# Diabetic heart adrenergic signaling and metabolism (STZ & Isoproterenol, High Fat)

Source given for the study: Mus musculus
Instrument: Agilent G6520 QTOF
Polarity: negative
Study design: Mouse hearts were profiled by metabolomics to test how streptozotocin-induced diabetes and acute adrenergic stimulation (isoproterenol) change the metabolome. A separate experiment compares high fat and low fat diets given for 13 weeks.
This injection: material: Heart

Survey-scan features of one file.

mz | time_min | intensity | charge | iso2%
150.887 | 2.27 | 1.0e3 | - | -
114.935 | 2.27 | 1.0e3 | - | -
331.920 | 2.27 | 8.5e2 | - | -
1010.004 | 2.27 | 7.7e2 | - | -
613.899 | 2.27 | 7.4e2 | - | -
889.962 | 2.27 | 7.4e2 | - | -
877.952 | 2.27 | 6.9e2 | - | -
807.991 | 2.29 | 1.8e3 | - | -
135.895 | 2.29 | 1.6e3 | - | -
92.929 | 2.29 | 1.5e3 | - | -
393.102 | 2.29 | 1.4e3 | - | -
1122.022 | 2.29 | 1.1e3 | - | -
276.933 | 2.29 | 9.6e2 | - | -
274.054 | 2.29 | 7.9e2 | - | -
399.057 | 2.31 | 1.6e3 | - | -
395.098 | 2.31 | 1.6e3 | - | -
327.034 | 2.31 | 1.5e3 | - | -
519.222 | 2.31 | 1.2e3 | - | -
311.053 | 2.31 | 7.6e2 | - | -
357.122 | 2.32 | 1.2e3 | - | -
167.022 | 2.32 | 7.9e2 | - | -
359.118 | 2.34 | 1.6e3 | - | -
121.039 | 2.34 | 1.6e3 | - | -
389.300 | 2.34 | 1.5e3 | - | -
349.083 | 2.36 | 7.3e2 | - | -
199.806 | 2.39 | 1.1e3 | - | -
727.993 | 2.42 | 1.4e3 | - | -
160.842 | 2.42 | 9.4e2 | - | -
997.013 | 2.44 | 1.5e3 | - | -
691.977 | 2.44 | 1.2e3 | - | -
141.019 | 2.44 | 1.1e3 | - | -
256.238 | 2.47 | 7.7e2 | - | -
581.958 | 2.47 | 7.2e2 | - | -
844.946 | 2.51 | 7.2e2 | - | -
111.002 | 2.52 | 1.0e3 | - | -
389.309 | 2.54 | 1.4e3 | - | -
393.285 | 2.54 | 8.3e2 | - | -
195.812 | 2.57 | 1.4e3 | - | -
158.058 | 2.57 | 1.2e3 | - | -
160.843 | 2.57 | 8.4e2 | - | -
